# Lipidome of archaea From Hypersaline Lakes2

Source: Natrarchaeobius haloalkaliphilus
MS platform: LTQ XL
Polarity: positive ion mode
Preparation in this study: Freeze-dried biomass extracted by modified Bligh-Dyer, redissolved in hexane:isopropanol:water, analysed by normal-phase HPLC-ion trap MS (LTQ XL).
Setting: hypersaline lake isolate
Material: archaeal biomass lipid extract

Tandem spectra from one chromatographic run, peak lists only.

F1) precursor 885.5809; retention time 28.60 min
221.1874:196 265.1603:450 267.3023:132 309.3790:407 337.3592:153 339.3317:528 353.3508:441 383.3637:491 397.2933:290 441.3574:256 485.2415:187 529.2978:312 559.5566:183 603.4641:145 621.5459:169 635.4860:999 665.7455:137 779.6790:126 797.5964:530 798.6713:156 841.7036:576 867.5512:203

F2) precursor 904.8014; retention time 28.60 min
221.2720:27 265.2052:32 309.2603:37 339.2721:35 353.2715:32 383.3498:39 397.3780:37 441.2188:23 485.3525:20 529.5248:18 573.5842:10 635.5312:49 636.4832:13 691.4462:10 797.7314:19 841.6246:24 885.5969:999 886.6865:479 887.6760:188 888.6924:45

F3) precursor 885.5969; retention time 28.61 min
177.2151:180 221.2544:286 265.2028:528 309.2302:586 339.3271:692 353.2094:415 381.4316:208 383.2069:610 397.3438:521 441.3646:238 485.4814:307 515.3436:181 529.3701:236 533.6004:209 559.5019:187 573.3676:213 635.4885:999 665.6144:200 797.5261:463 798.6118:272 841.6395:498 842.6990:194

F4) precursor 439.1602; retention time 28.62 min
133.1319:183 155.0694:43 177.1481:170 199.1648:104 230.2306:45 243.3012:299 251.8354:143 265.3149:225 274.0855:134 287.0804:40 296.0955:64 309.3557:160 313.3434:213 314.3560:42 326.8918:999 341.8814:233 353.3599:59 357.2614:128 364.1143:69 371.2294:60 386.0803:53 415.3951:194

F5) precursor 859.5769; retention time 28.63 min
177.2146:287 221.1287:410 265.1919:429 309.2562:563 313.3400:693 353.2990:598 357.2412:999 397.3627:431 441.3536:313 485.3374:242 507.5397:203 529.5044:174 595.5717:240 635.5662:892 636.5732:167 639.5102:232 727.7402:258 753.4454:218 771.5413:363 772.6406:185 815.5808:622 816.7242:264

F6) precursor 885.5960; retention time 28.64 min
221.2113:414 265.2684:418 267.1819:151 309.3488:527 339.2629:316 353.2812:442 383.2954:618 397.3695:410 441.3134:237 485.3513:263 529.2082:140 547.6226:168 577.5219:175 617.1506:136 635.4084:999 691.4540:156 709.7737:182 753.5920:255 797.5673:514 798.7422:163 841.6474:511 842.6166:145

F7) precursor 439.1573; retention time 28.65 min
177.1643:35 199.2459:45 221.2442:150 265.3057:94 273.9310:36 287.1589:22 309.3126:25 313.3146:54 318.3932:999 319.3787:55 320.2307:13 326.9503:206 341.9627:60 353.2827:17 357.2630:48 358.2829:16 385.8449:30 415.3677:55 417.5089:13 430.5198:665 431.4411:42 432.4574:14

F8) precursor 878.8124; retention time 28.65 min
177.1867:13 223.1940:11 265.1700:40 309.2495:43 313.3760:43 353.2424:30 357.2538:47 358.3197:18 397.2679:20 441.3204:30 485.4500:21 529.3524:15 635.4706:50 636.4683:17 753.6108:11 771.5828:16 815.7035:19 816.7228:14 859.6783:999 860.6191:420 861.6301:122 862.5962:21

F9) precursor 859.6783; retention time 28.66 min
221.1990:438 265.1759:542 267.1552:188 309.2947:535 313.3489:813 314.3350:158 353.2927:487 357.2575:999 397.3903:431 441.4093:377 485.4149:244 507.6519:190 529.4229:240 551.5365:163 635.4712:999 636.4310:274 639.5771:233 727.6386:188 771.5336:589 772.5814:204 815.6372:478 816.7657:367

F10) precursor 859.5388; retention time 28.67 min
221.2269:307 223.0701:160 265.1984:589 309.3473:660 313.3789:713 353.2817:462 357.1295:961 358.4056:231 397.3543:487 441.3152:375 485.3300:324 547.5068:152 551.4778:191 573.3889:144 595.5062:145 621.5045:202 635.3998:999 639.5658:198 727.4648:194 771.6025:345 815.7114:615 816.7501:179

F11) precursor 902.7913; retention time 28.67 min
221.2431:30 265.2175:37 309.3173:40 339.4219:43 353.3624:40 383.2863:44 397.2866:25 441.2791:28 485.4648:21 529.5144:18 591.6418:11 603.5399:13 635.4565:54 636.3355:16 797.6123:17 841.5441:26 842.6469:17 883.6826:99 885.1413:165 885.8035:999 886.7220:374 887.7898:65

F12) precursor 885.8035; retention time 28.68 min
220.9807:318 265.2482:387 309.2590:468 339.3453:526 353.3630:389 381.3859:146 383.2592:379 397.3309:334 441.4177:276 485.4124:200 529.3633:134 547.5015:191 573.4650:160 577.5943:176 635.5668:999 636.4914:199 665.6647:169 735.4490:181 753.6544:152 779.4498:163 797.6841:327 841.6763:423

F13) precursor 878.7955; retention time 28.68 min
221.2211:22 265.2227:40 309.2297:47 313.3727:43 353.2860:40 357.2845:52 358.2459:13 397.3099:28 441.4419:24 485.3657:16 551.5872:10 635.4731:39 636.5109:15 771.6614:19 772.6983:11 815.5916:21 816.7228:14 859.6252:999 860.6435:470 861.6985:134 862.7846:27

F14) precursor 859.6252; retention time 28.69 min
177.1855:233 221.1135:325 265.2962:571 309.2562:555 311.2132:150 313.3406:840 353.2645:618 357.3807:951 397.3035:435 401.0211:172 441.3118:366 485.2193:263 529.2529:215 573.5275:313 577.3652:151 635.4521:999 639.6190:206 727.7076:157 753.4322:142 771.6447:535 772.7352:185 815.7975:714

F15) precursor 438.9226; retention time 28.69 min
133.1082:37 199.2414:43 229.7980:74 243.2039:57 243.8524:19 251.7877:26 265.3113:104 273.8622:46 287.1528:14 309.2516:31 313.3768:58 318.3883:999 326.7312:164 341.9054:62 357.3640:50 364.0789:17 371.3490:13 385.8284:12 415.3840:74 416.3512:16 417.2963:18 432.3752:12

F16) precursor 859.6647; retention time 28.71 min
221.1935:373 265.3052:485 309.1931:532 310.3242:129 313.3379:632 353.3965:498 357.2608:999 397.3416:370 441.3713:396 485.4382:229 507.5250:178 529.3812:241 551.3002:174 595.5565:218 635.4551:846 636.5632:160 727.6177:167 771.6432:490 772.6860:174 815.7336:709 816.7203:162 841.6440:173

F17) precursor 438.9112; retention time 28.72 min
133.1260:40 177.1532:38 207.7664:28 229.7785:86 265.2985:99 273.8687:41 287.0463:10 309.1968:38 313.3065:61 318.3705:999 326.7341:174 341.8145:48 353.2686:14 357.2900:46 358.4104:10 371.3910:13 415.3482:65 416.3318:26 417.0814:23 430.4849:527 431.4646:21 432.4623:15

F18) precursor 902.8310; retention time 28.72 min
221.1520:23 265.3286:37 309.3613:55 339.4022:44 353.3362:52 383.4672:39 397.3174:43 441.3121:25 485.3667:23 529.3776:21 573.4500:20 603.6184:19 635.4971:57 797.7472:28 841.6288:23 842.7607:15 883.5400:155 884.8875:120 885.6613:999 886.6893:503 887.8130:92 900.9011:20

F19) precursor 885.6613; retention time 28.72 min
221.2446:340 265.3033:549 309.2737:384 337.3008:164 339.1929:430 353.2888:317 383.3670:493 384.3970:218 397.3712:369 441.3400:314 442.2977:169 485.3431:202 529.5031:291 547.4388:194 603.3915:163 635.4514:999 636.5601:327 647.3538:247 709.7146:172 797.7644:448 841.6855:378 842.7244:225

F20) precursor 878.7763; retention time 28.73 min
265.2694:44 309.2702:35 313.3605:41 353.3601:32 357.2950:47 358.3169:10 397.2941:34 441.3296:27 485.4715:16 551.6860:11 635.5096:49 636.4995:13 771.5750:20 815.7361:23 841.6136:11 859.6618:999 860.6387:446 861.7078:118 862.6054:25

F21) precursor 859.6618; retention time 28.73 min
177.2072:287 265.1054:388 309.2172:655 313.1982:558 353.3925:611 357.2205:999 358.1439:240 397.2969:349 400.9987:172 441.3638:377 485.4383:254 529.4365:258 547.4405:208 595.6409:180 635.4485:951 636.4813:194 683.5657:231 727.5500:235 771.5455:495 772.7154:198 815.6197:504 816.7891:185

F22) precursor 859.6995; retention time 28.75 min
177.1212:245 221.1775:440 265.1588:574 309.2587:620 313.2835:999 353.3888:621 357.1847:916 358.2793:149 397.2802:410 441.3575:437 485.4131:317 529.4094:230 595.6387:225 621.2217:203 635.4502:965 636.3345:146 665.4035:160 683.5862:228 753.6871:145 771.6815:610 772.7427:330 815.7023:572

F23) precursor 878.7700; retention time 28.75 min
177.0517:12 221.1919:28 265.3005:28 309.2529:34 313.3188:48 314.3717:12 353.2825:34 357.2798:58 358.3092:11 397.3964:32 441.3243:27 485.3372:16 573.4806:11 635.4814:38 771.5853:23 772.5694:15 815.6502:25 816.6577:13 859.6774:999 860.6280:423 861.6541:130 862.7583:23

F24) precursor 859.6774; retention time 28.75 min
177.1923:336 221.2800:509 265.1988:599 309.3102:670 313.2186:999 353.2846:388 357.2550:979 358.3473:232 397.3409:551 441.3950:448 485.4044:367 507.5197:154 529.3625:211 551.5731:262 595.5613:193 635.4803:971 636.5737:196 727.5275:215 753.4650:204 771.6562:692 815.6333:838 816.7836:233

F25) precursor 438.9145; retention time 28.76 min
133.1052:90 177.1353:61 199.2458:97 207.7698:54 221.2379:188 229.8311:142 243.2183:112 243.9180:25 251.7655:44 265.2572:163 274.0110:51 309.2516:52 313.3414:119 326.8954:446 341.9193:109 353.4124:30 357.2173:87 363.8690:38 386.0180:52 415.3492:118 430.5203:999 431.4854:38

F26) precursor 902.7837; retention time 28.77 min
221.2147:23 265.2712:41 309.3105:42 339.3439:55 353.3556:41 383.2188:57 397.2966:34 441.2888:26 485.4174:22 529.4501:15 573.4388:20 603.5377:22 635.4225:62 753.6878:18 797.5983:21 841.6856:27 883.5325:169 884.9234:160 885.7241:999 886.6961:414 887.7080:87 900.8074:24

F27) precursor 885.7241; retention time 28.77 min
221.1992:223 265.2877:327 309.2206:513 311.0771:130 339.4221:287 353.2143:356 383.3662:340 397.3455:375 399.3625:112 441.3480:344 485.4577:229 486.3495:108 529.3250:164 547.3406:152 577.5499:111 603.4037:161 635.4852:999 636.5278:220 691.4938:152 797.5725:243 841.6140:490 842.7939:199

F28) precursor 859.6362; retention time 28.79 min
177.0446:300 221.2015:457 265.1527:469 267.2722:223 309.2219:740 313.2645:921 353.3247:575 357.3089:999 358.2934:222 397.4071:507 441.4050:312 485.3737:400 507.5059:251 529.4487:207 577.4203:202 595.5320:207 635.4398:791 636.5991:367 771.4887:581 772.6342:200 815.5858:496 816.6548:240

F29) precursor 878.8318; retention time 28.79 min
177.1985:11 221.2029:22 265.1571:39 309.1896:40 310.2639:11 311.3188:12 313.2739:42 353.2628:38 357.4244:60 397.3729:31 441.3392:26 485.2689:19 529.3447:23 635.5369:37 636.6365:11 771.6415:18 815.5683:21 816.6791:12 859.6393:999 860.6855:480 861.7308:120 862.7802:20

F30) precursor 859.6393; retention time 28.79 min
177.2164:346 221.0409:536 223.1389:273 265.2001:521 309.2884:434 313.2598:733 353.2925:667 357.3394:878 358.3147:189 397.2567:535 441.3090:348 485.3275:406 529.2845:250 595.5906:198 635.4164:999 636.5176:294 639.4731:180 665.3996:218 727.5246:239 771.6511:658 772.7429:272 815.6487:768

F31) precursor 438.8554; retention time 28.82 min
133.1608:49 177.1868:43 207.7603:22 221.1053:134 229.8197:78 243.1533:66 251.7814:32 265.2893:112 273.7015:28 287.1970:19 296.1091:17 309.3003:33 313.3628:51 318.3718:999 326.8917:227 341.8670:63 353.3732:17 357.2538:57 371.4163:17 386.1728:24 415.4245:68 430.4977:528

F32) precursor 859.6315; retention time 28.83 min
177.1940:321 221.1292:330 265.1718:543 309.2773:585 313.2809:977 353.2541:658 357.2574:999 358.3728:175 397.2719:461 441.3269:393 485.3518:195 529.2895:235 533.0261:165 573.3878:170 617.4312:191 635.3339:889 636.4783:371 727.6306:181 771.6054:559 772.5740:172 815.6368:512 816.6195:316

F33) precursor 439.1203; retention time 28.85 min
133.0968:85 177.1855:81 207.7920:49 221.2526:264 229.7906:133 243.2472:101 251.8292:45 265.1658:112 265.8833:38 273.9075:66 287.3390:25 309.2667:51 313.2809:99 326.9152:367 342.0259:119 357.1809:83 371.2911:26 415.4147:133 416.7164:53 430.5143:999 431.3989:49 432.3395:30

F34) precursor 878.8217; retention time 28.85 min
177.1610:19 221.2648:21 265.2313:35 267.3156:11 309.3373:37 353.3021:46 357.2985:57 358.3311:14 397.3463:27 429.4065:14 441.3338:21 485.3964:23 529.5377:11 635.4523:44 636.4606:15 639.6013:11 771.5289:16 815.6125:26 859.7241:999 860.6932:478 861.6326:129 862.6816:31

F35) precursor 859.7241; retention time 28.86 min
221.0751:242 265.2657:420 267.2245:194 309.3350:559 311.3464:110 313.3724:632 353.2111:471 357.3589:623 397.3409:323 441.4128:332 485.2798:115 529.3885:215 551.4728:140 635.4310:999 636.5958:167 683.5266:165 727.6413:137 771.7103:382 772.6968:205 815.6263:477 816.6733:126 841.4992:115

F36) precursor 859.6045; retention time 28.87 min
221.2639:320 265.1612:520 309.3487:621 313.3595:710 353.2406:545 357.2298:999 358.3006:177 397.2170:618 441.3720:412 485.3848:267 529.3851:217 577.2883:202 595.4695:251 635.4214:963 683.5881:201 709.2885:173 753.6417:209 771.5692:612 815.7400:609 816.6336:188 839.5078:172 842.0007:207

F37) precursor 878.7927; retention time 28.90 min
177.1595:15 221.2270:20 265.2535:40 309.2847:36 313.2863:39 353.2907:37 357.2562:71 358.2622:13 397.3249:28 429.3833:15 441.3299:19 485.3463:17 529.2961:17 635.5367:52 636.5677:13 771.5652:23 815.6363:21 816.7631:17 859.6871:999 860.6453:406 861.5783:115 862.7227:24

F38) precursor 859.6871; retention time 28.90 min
177.1772:198 221.2769:331 265.1082:621 309.3060:508 313.2789:826 353.3707:564 357.2028:999 358.3719:202 397.3110:400 441.3706:409 485.3846:285 577.5018:188 595.4791:190 635.3756:721 636.3887:226 683.6862:196 727.5737:236 753.4294:198 771.6393:602 772.7192:225 815.6809:675 816.7370:261

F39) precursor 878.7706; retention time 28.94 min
265.2250:30 309.2732:44 313.3335:36 353.2567:35 354.3513:12 357.1970:50 358.3756:16 397.2570:37 429.4788:27 441.2888:26 485.4591:25 595.4448:11 635.4282:40 636.5347:17 639.6072:10 771.4946:20 772.5206:12 815.6769:28 859.6209:999 860.6035:459 861.6279:130 862.6743:19

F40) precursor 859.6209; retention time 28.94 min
177.2041:279 221.1302:284 265.1736:613 267.1163:176 309.2626:606 313.3253:950 353.2929:579 357.1672:999 397.3343:376 441.2443:278 485.4307:271 529.3600:249 551.5522:288 595.6545:175 617.4089:174 635.4667:988 636.4838:208 665.3766:185 771.4957:465 772.6587:229 815.7520:766 841.5065:236

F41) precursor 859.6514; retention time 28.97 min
177.1839:301 221.2547:458 265.1554:666 309.3534:582 313.3144:567 353.3989:436 357.2888:999 397.3431:356 441.2042:470 485.4419:369 529.3787:224 551.3349:218 595.5534:196 635.4374:709 639.6280:210 665.3498:198 683.6042:290 727.6948:271 771.6118:380 815.6662:374 839.6001:246 841.5670:280

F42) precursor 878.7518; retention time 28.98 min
221.1334:24 265.1992:33 309.3239:35 313.2637:41 353.2858:33 357.1884:57 358.3753:16 397.2640:34 441.3463:24 485.4028:23 529.3692:17 577.3548:11 635.3900:41 636.4364:17 639.6722:12 771.6028:18 815.7085:28 841.6819:16 859.5439:999 860.6318:466 861.6075:121 862.7729:30

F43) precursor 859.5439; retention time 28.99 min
177.1390:403 265.2073:584 309.2593:530 313.3273:789 353.3182:469 357.1962:999 397.2850:585 401.1568:230 441.3535:278 485.3367:389 507.5363:199 595.3843:206 617.3389:153 635.4515:896 636.5057:178 639.5289:184 683.6390:186 709.4211:180 727.6266:174 771.5140:511 815.6001:678 816.6263:280

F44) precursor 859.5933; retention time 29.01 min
177.2220:204 221.1612:358 265.2837:495 267.3100:159 309.3117:434 353.2164:380 357.2684:936 397.3840:237 441.4341:311 485.2570:215 529.2800:270 573.4392:268 595.5256:208 635.5151:999 639.4846:179 727.6550:235 771.6173:374 772.7166:222 815.6091:471 816.6479:247 839.5801:229 841.5119:153

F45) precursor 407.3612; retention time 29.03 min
89.1077:216 133.1399:595 134.0886:38 177.1699:189 213.0399:69 214.1769:12 221.2093:85 239.1490:999 240.1558:108 257.2679:277 301.1805:237 302.2520:49 319.3946:57 363.3896:102 364.3584:18

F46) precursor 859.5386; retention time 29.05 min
177.2075:202 221.2030:308 265.2154:625 309.2733:681 312.8097:190 353.3349:632 357.3043:999 397.2112:350 441.3924:287 485.3672:401 595.6678:156 621.3712:228 635.4805:876 636.5552:314 683.5840:221 727.6968:231 753.4621:198 771.5006:646 815.5416:688 816.6597:318 839.6085:591 841.5486:192

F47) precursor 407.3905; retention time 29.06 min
89.0721:238 117.1141:22 134.1577:30 151.1860:42 177.1400:157 178.1876:15 195.2025:32 213.0910:58 221.1187:87 239.2172:999 240.2861:92 257.1973:263 258.2271:40 301.3122:232 302.2409:55 319.3526:46 363.3798:77 364.3630:17

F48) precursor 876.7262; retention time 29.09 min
221.2062:22 265.2921:40 309.2161:46 313.3286:36 353.2654:48 357.3054:53 397.3353:32 429.4483:111 430.4488:22 441.3848:35 485.2917:23 635.5262:47 645.6651:31 771.6282:18 815.5669:37 839.5610:46 840.6238:22 841.5439:17 857.5897:93 859.6171:999 860.6187:399 861.6670:19

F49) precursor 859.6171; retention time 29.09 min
221.2574:297 265.2018:532 309.2614:782 313.3628:564 353.3685:484 356.8212:351 357.4284:677 397.3640:448 399.2939:210 441.3461:286 485.3160:263 529.3772:205 573.4827:181 635.5211:999 636.6434:206 727.7149:217 771.6880:366 772.6389:217 815.7123:664 816.6281:202 839.6562:479 840.6296:226

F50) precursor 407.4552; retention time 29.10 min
85.0626:18 97.1061:50 133.1504:691 151.1607:48 169.1770:31 177.1741:215 178.1842:20 213.0437:85 221.1455:100 239.2176:999 240.2297:85 257.1946:319 258.2600:43 301.3152:256 319.3870:58 363.4295:113

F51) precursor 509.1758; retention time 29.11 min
125.1661:17 327.3524:21 407.4695:60 424.2058:19 425.3207:237 426.4084:108 427.4800:109 429.4322:999 449.5216:10 461.4022:18 471.2611:11 473.1843:10 489.3053:33 490.3692:24 491.4866:58 492.4495:35 493.5027:19 500.4677:10 507.2321:14

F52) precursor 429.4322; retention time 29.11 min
409.9343:259 410.5500:999 411.6136:118 412.4661:15

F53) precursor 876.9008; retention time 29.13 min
177.1060:20 221.2321:22 265.2214:48 353.3421:40 355.4152:21 357.2067:79 397.3539:44 429.3527:148 430.5015:35 441.1990:37 485.2747:25 529.3557:20 635.5674:42 645.5496:42 771.5976:18 815.5959:30 839.5224:76 857.6550:117 858.9976:127 859.6816:999 860.6048:397 861.7372:35

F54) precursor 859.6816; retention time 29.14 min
177.2076:432 221.2066:491 265.2072:621 313.3253:826 353.2952:716 355.3859:239 357.3666:918 397.3287:521 399.2838:258 401.0236:240 441.3818:508 485.2894:387 529.4255:245 635.5493:999 636.5984:362 639.4650:249 727.7116:249 753.3749:254 771.5595:519 815.6440:686 816.7142:314 839.6716:811

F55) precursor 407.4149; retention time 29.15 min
89.1079:229 133.1248:634 134.1449:17 151.1260:41 169.0860:25 177.1047:177 178.1105:12 213.1403:59 221.2004:92 239.2090:999 240.2563:92 257.2367:274 301.2801:254 302.3428:47 319.3674:49 320.2914:10 364.4499:28

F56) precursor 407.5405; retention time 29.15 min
89.0989:103 117.0605:11 133.1550:274 151.1638:19 195.1771:13 213.1909:28 221.1942:40 239.1773:399 257.2725:129 258.3221:13 301.3383:127 302.3139:15 319.3473:24 360.3936:999 361.4122:281 363.3819:50 389.3304:13 391.3690:13

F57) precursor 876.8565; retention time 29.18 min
221.0379:40 265.2180:61 309.3494:56 313.3342:45 353.2805:43 357.4119:49 397.2609:48 429.3821:186 430.4606:28 441.3566:37 577.7859:29 635.5441:61 645.7518:71 646.7625:26 815.5402:29 839.5453:70 840.7559:44 857.6411:129 858.8193:120 859.6565:999 860.6568:501 861.8113:42

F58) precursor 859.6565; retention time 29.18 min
177.1376:208 221.2233:271 265.2028:876 309.2713:397 313.2950:523 353.4281:401 357.2105:729 358.2898:222 397.3243:351 441.2607:350 485.4286:437 529.3072:309 551.5405:279 573.3470:194 595.6570:200 635.4254:999 727.5750:197 771.5627:469 815.6628:565 816.5710:275 839.5344:666 840.5947:217

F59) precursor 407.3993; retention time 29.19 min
89.0690:238 90.0585:11 111.0735:49 117.0738:19 133.1166:722 134.1476:46 151.1677:37 169.1358:23 178.2243:15 195.2317:39 213.0509:59 221.1082:65 239.2216:999 240.2411:90 257.2346:250 258.3059:41 301.2077:261 302.2881:45 319.3207:55 363.3611:131 364.3146:14

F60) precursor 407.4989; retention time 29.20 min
133.1365:210 177.2008:70 213.2419:18 221.1993:27 239.2224:314 240.1225:20 257.1992:87 258.2908:15 301.3582:87 319.2387:24 360.3634:999 361.3973:243 362.3781:44 363.4428:31 391.4512:16

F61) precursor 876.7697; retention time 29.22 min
221.2313:20 265.2690:40 267.2633:21 309.1793:43 353.3087:36 355.4207:15 357.4275:48 397.4034:37 429.3815:136 430.4888:34 441.3101:32 485.3338:28 577.3477:24 635.5082:41 645.6329:42 771.5799:25 815.6889:25 839.5984:63 840.5916:20 857.6575:125 859.6736:999 860.6426:363

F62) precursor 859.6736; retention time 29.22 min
177.1395:199 221.1607:164 265.2047:505 269.2809:229 309.3312:508 313.2592:445 353.2515:361 357.2149:787 397.2565:355 441.4383:262 485.3037:234 551.4378:248 577.4847:158 621.3445:161 635.4495:999 636.5853:288 753.4175:241 771.5643:548 815.5999:531 839.6243:772 840.6662:274 841.6733:283

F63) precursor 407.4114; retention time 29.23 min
89.1259:224 97.1204:50 99.0433:22 133.1404:667 134.1704:32 151.1715:45 169.1475:24 177.1302:201 178.1248:11 195.2513:30 213.1339:72 221.1801:89 239.1105:999 240.2316:94 257.2819:282 301.2643:249 302.2925:37 319.3833:42 363.3389:78 364.4246:17
